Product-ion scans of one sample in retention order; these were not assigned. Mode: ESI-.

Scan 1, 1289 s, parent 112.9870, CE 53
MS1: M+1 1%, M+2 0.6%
major (>20%): 68.9958. moderate (5-20%): 112.9872.

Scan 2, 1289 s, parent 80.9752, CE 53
major (>20%): 50.1312 51.7241 59.9941 69.5152 78.5980.

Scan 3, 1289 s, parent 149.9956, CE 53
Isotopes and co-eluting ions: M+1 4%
major (>20%): 59.1701 69.2858 71.3608 71.4964 97.3034.

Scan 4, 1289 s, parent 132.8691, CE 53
major (>20%): 68.9959 132.8691. moderate (5-20%): 91.9900 119.8402.

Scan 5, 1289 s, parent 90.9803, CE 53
major (>20%): 63.0052 64.4526 81.2853 85.0666.

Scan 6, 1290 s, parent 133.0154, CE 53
major (>20%): 68.9957 71.0140 91.9883 91.9935.

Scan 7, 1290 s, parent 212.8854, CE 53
major (>20%): 61.9885 91.9917 105.0600 120.9003 184.9034. moderate (5-20%): 131.0009 139.8951.

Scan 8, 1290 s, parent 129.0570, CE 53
major (>20%): 57.0460 84.9438 91.9924 115.0778.

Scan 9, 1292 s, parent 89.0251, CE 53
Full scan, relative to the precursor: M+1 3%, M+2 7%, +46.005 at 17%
major (>20%): 89.0251. minor (<5%): 56.5058 71.0142 73.2185 83.5307.

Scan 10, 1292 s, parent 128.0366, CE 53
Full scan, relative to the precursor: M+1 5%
major (>20%): 128.0368. minor (<5%): 57.2895 61.1094 69.5150 71.8872 80.7810 86.0279 94.6246 98.7749 105.8013.

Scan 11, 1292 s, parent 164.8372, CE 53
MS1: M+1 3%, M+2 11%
major (>20%): 164.8375. moderate (5-20%): 61.9882 78.9592 96.9613 122.0377.

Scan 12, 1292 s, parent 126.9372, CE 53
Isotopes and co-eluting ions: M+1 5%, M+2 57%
major (>20%): 82.9466. moderate (5-20%): 91.5065 113.2765 114.6087.

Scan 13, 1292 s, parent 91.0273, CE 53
major (>20%): 52.3971 57.3201 67.0836 70.2552 87.5177 88.8325.

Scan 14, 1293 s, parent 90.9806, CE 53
major (>20%): 58.0100 65.7411 69.4937 72.5945 73.2771 79.6783 81.6430.

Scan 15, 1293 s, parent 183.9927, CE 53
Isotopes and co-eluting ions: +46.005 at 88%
major (>20%): 57.9758 68.9958 69.9994 113.9904. moderate (5-20%): 91.9897.

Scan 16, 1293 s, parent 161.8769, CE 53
major (>20%): 125.9740 143.8661 161.8770.

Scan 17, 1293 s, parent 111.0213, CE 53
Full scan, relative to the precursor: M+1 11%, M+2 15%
major (>20%): 58.6700 59.6208 84.6146 92.7597 95.0436 99.0679 106.3531 111.0215.

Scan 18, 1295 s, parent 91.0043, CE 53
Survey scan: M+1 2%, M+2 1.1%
major (>20%): 55.9763 57.9517 61.9135 75.6583.

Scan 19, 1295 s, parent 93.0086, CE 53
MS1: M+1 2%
major (>20%): 51.4665 59.7567.

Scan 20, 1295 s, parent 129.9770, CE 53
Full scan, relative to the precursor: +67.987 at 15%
major (>20%): 61.9883. minor (<5%): 86.0288 91.9929.

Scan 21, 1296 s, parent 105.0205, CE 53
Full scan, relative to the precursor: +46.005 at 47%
major (>20%): 59.0137. moderate (5-20%): 54.9558 55.0742 75.9456.

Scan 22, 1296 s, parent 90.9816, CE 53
major (>20%): 58.5243 64.4650 70.4674 77.7795.

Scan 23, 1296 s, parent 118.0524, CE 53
major (>20%): 72.0095 74.0250 82.9254 100.9547.

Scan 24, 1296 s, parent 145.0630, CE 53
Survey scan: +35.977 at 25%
major (>20%): 50.6277 51.3513 52.9570 69.1280 86.7056 97.1808 100.4857.

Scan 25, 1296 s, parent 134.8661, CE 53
major (>20%): 65.0146 66.0097 89.0253 92.0261 134.8669.

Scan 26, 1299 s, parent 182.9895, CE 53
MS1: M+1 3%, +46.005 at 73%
major (>20%): 68.9958 112.9870.

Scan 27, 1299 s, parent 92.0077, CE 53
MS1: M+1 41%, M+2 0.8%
major (>20%): 53.4667 55.0446 59.9122 83.8305.

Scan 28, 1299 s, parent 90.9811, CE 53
major (>20%): 54.2310 63.7847 77.2256 80.9773 83.3911 85.9860 88.9983.

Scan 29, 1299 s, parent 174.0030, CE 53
major (>20%): 61.9883 128.0369. moderate (5-20%): 63.5807 65.3506.

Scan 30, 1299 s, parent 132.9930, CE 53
major (>20%): 61.9282 68.9959 91.9907 115.0050.

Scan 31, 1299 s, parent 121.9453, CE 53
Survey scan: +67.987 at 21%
major (>20%): 61.9882. moderate (5-20%): 52.5409 53.6885 56.7414 59.9704 61.9134 84.3710 99.5691.

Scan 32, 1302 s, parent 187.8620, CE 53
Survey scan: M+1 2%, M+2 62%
major (>20%): 61.9883 141.8693 159.8798. moderate (5-20%): 187.8619.

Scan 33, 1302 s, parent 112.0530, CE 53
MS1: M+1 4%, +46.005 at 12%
major (>20%): 112.0531. moderate (5-20%): 51.2344 77.6547 77.8312 78.4481 91.9921.

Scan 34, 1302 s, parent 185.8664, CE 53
major (>20%): 57.9757 61.9883 139.8741 157.8850. moderate (5-20%): 68.0108 91.9908 102.8725.

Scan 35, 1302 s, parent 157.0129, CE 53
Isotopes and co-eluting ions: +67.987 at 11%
major (>20%): 56.9790 57.1182 60.4045 60.4339 61.1417 62.6614 69.7904 89.0251 96.4225 133.2725.

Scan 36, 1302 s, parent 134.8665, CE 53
major (>20%): 65.0147 89.0252 92.0261 134.8666. moderate (5-20%): 66.0097 99.0325.

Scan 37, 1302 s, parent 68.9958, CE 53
major (>20%): 52.6779 58.2664 63.2762 65.8507 66.5757.

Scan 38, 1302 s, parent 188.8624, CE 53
major (>20%): 61.9883 142.8701. moderate (5-20%): 124.8934 142.1233 160.8811.

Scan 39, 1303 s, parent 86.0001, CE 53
major (>20%): 54.1836 55.8689 58.4229 86.0002.

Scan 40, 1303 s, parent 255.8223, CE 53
major (>20%): 61.9885 91.9903 160.1388 184.8772 219.8453.

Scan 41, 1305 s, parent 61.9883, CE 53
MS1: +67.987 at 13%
major (>20%): 61.9883.

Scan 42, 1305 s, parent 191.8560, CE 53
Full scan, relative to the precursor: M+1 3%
major (>20%): 61.9883 145.8638 163.8744. moderate (5-20%): 91.9919 169.1992. minor (<5%): 67.0952.

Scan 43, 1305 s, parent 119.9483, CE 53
major (>20%): 61.9883. minor (<5%): 57.7315 68.3468 72.5282 75.3093 84.7163 99.2617.

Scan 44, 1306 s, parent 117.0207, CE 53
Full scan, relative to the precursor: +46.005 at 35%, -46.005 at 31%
major (>20%): 73.0297 117.0206. moderate (5-20%): 54.0409 76.8171 83.2893 105.8350.

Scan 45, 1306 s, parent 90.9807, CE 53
major (>20%): 57.2111 57.5528 60.6009 62.6299 66.4200 69.3976 70.6080.

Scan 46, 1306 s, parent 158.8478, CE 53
major (>20%): 51.1776 54.1454 54.6325 55.4744 85.9425 96.4700 105.7022 117.5326 132.8494 158.8480.

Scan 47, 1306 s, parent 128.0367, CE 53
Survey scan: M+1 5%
major (>20%): 53.3938 63.9786 84.9440 85.2476 91.9928.

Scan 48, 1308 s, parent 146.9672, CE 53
major (>20%): 61.9883.

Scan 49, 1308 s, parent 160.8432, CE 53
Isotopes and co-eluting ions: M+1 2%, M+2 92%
major (>20%): 160.8434. minor (<5%): 89.0879 91.9883 91.9933 99.9056.

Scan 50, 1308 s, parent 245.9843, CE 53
major (>20%): 61.9883.

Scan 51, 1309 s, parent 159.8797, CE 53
major (>20%): 61.9884 141.8695 159.8803. moderate (5-20%): 86.0399 91.9908 154.9198.

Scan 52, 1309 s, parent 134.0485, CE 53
major (>20%): 91.9895 91.9945 107.0376 134.0490.

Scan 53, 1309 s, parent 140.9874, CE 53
major (>20%): 54.8450 55.0925 57.8428 62.6770 65.1793 65.2148 75.9487 91.9907 133.6542.

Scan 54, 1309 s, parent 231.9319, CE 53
major (>20%): 61.9883. moderate (5-20%): 78.8952 80.7830 82.5779 99.9270 115.6736 127.4432 147.2680 214.4173 218.5714.

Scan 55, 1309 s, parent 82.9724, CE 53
major (>20%): 54.5556 57.0933 64.9974 72.6614.

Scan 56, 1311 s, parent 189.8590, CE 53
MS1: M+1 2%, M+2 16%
major (>20%): 61.9883 143.8665 161.8770. moderate (5-20%): 189.8599.

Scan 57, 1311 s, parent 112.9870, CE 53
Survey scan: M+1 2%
major (>20%): 68.9958. minor (<5%): 112.9868.

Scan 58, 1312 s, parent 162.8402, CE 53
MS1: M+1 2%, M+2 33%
major (>20%): 162.8405. moderate (5-20%): 61.9884 91.9918. minor (<5%): 122.9358 131.0674 147.1950.

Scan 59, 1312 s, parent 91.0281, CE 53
major (>20%): 52.5379 59.4934 80.7918 89.0579.

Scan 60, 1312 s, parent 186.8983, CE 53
major (>20%): 61.9883 122.8956. moderate (5-20%): 58.0399 89.0641 91.9922.

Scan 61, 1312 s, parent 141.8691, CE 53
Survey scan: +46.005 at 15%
major (>20%): 51.1295 86.5910 91.9926 94.5399 103.2510 103.2576.

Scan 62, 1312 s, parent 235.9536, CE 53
major (>20%): 61.9883 91.9901. moderate (5-20%): 78.8824 106.9661 190.1869 231.7338.

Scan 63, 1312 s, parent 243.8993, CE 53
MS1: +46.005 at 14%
major (>20%): 61.9883. moderate (5-20%): 61.6971 86.5587 165.3345 208.6022.

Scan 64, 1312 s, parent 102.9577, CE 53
major (>20%): 52.4631 60.2613 60.4144 65.0747.

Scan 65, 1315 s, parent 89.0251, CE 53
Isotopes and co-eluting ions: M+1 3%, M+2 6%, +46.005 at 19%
major (>20%): 89.0251. minor (<5%): 67.2952 87.0093.

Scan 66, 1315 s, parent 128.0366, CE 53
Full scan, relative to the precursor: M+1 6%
major (>20%): 128.0369. moderate (5-20%): 51.6089 53.3335 65.4678 68.2468 79.6452 91.9935 93.0645. minor (<5%): 51.4148.

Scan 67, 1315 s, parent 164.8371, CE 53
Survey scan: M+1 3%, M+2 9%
major (>20%): 164.8376. moderate (5-20%): 78.9595 91.9898 122.0027.

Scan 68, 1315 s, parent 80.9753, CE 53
major (>20%): 57.3390 67.1602 69.6235 76.0041.

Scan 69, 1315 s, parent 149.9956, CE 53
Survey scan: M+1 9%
major (>20%): 50.1121 51.1900 62.7992 70.0938 72.5925 81.4415 98.4719 105.3627 130.5194 134.4282.

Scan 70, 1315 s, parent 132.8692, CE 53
major (>20%): 68.9959 71.0138 132.8696. moderate (5-20%): 54.0044 80.9941 115.0051.

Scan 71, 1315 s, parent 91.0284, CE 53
major (>20%): 52.2950 68.0382 74.5108 77.6224 89.0014.

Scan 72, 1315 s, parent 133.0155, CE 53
major (>20%): 68.9958 71.0137 72.9934.

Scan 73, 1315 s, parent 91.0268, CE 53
major (>20%): 60.1058 66.5010 78.3348 83.6597.

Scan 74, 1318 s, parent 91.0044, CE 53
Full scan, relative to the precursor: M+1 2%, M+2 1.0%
major (>20%): 50.3937 66.5932 71.0526.

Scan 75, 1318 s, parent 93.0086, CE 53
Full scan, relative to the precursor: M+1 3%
major (>20%): 52.3219 67.3855 86.7456.

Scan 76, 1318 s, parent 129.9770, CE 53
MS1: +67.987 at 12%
major (>20%): 61.9883. minor (<5%): 67.4230 83.3189 89.0538 111.1197.

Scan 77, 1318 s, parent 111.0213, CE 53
major (>20%): 53.9555 60.0810 80.8700 91.9894 97.0380 111.0218.

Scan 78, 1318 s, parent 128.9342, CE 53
major (>20%): 62.8804 68.8514 81.5152 84.9437 90.5587 91.9911. moderate (5-20%): 60.5548.

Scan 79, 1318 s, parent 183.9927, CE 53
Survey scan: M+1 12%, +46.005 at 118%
major (>20%): 57.9756 68.9958 69.9992 91.9937 113.9903. moderate (5-20%): 57.0125 62.9088 73.0240 91.9887 132.8292.

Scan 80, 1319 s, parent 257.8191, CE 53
major (>20%): 61.9884 77.9356 85.0755 91.9938 103.1177 180.2304 184.8772 186.8742 221.8421 249.1930.

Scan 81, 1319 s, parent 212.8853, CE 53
major (>20%): 61.9883 91.9926 120.9004. moderate (5-20%): 68.0705 74.9642 89.9195.

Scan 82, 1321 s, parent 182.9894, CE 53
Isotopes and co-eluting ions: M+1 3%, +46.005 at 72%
major (>20%): 68.9959 112.9870.

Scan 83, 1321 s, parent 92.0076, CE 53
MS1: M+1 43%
major (>20%): 57.4300 57.4989 59.4849 63.9127 76.3099.

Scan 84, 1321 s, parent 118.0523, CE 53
major (>20%): 52.6892 55.4130 60.6619 72.0096 74.0250 82.7270 118.0513.

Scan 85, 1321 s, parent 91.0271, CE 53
major (>20%): 54.2897 73.6841 79.1736.

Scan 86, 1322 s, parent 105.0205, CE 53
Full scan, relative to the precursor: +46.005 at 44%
major (>20%): 59.0138. moderate (5-20%): 58.5791 67.5113 73.5572 78.5471 84.8726 97.7259 105.0210.

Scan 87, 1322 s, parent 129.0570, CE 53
major (>20%): 84.9438 86.0202 91.9916 114.2454.

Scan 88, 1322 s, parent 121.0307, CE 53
major (>20%): 52.3190 53.9137 61.8549 69.1814 70.6674 121.0310.

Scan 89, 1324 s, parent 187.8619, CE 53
major (>20%): 61.9883 141.8692 159.8799. moderate (5-20%): 187.8622.

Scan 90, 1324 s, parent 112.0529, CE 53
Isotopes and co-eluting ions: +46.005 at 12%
major (>20%): 112.0533. moderate (5-20%): 54.0937 63.9963 68.3822 70.0551 98.1659.

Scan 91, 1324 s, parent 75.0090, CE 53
major (>20%): 75.0090. moderate (5-20%): 58.5439.

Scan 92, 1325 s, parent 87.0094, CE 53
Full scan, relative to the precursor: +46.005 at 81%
major (>20%): 53.6705 59.1704 60.0478 62.6136 84.8083 87.0094.

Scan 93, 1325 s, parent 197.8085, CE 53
major (>20%): 61.9883. moderate (5-20%): 61.0801 91.9926 152.8288 177.7974.

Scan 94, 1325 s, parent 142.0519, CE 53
major (>20%): 74.9520 81.0462 82.9857 91.9902 94.8890 117.9148.

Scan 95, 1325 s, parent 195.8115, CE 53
major (>20%): 61.9883 83.9952 91.9917 141.1780.

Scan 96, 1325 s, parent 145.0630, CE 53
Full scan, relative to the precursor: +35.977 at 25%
major (>20%): 55.5934 58.5665 59.4756 61.2448 92.2946 140.4569.

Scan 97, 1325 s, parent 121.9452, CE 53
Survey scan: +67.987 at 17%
major (>20%): 61.9883. moderate (5-20%): 89.0222 91.9907 94.0310.

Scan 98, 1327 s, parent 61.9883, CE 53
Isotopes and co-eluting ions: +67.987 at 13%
major (>20%): 61.9884.

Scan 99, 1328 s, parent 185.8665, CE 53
major (>20%): 61.9883 139.8741 157.8846. moderate (5-20%): 103.9337.

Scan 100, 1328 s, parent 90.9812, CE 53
major (>20%): 64.2388 86.7205.

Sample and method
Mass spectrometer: Thermo Q Exactive Orbitrap
Preparation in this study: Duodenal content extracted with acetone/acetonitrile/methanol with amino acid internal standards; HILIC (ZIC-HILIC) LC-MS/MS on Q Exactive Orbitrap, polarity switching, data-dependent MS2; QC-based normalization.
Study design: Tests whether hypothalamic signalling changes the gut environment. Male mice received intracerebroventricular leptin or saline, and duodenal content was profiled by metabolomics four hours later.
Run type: pooled QC
Run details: treatment group: Quality Control; chromatography: HILIC; Merck SeQuant ZIC-HILIC (150 x 2.1 mm, 5 µm); material: Duodenum
Study: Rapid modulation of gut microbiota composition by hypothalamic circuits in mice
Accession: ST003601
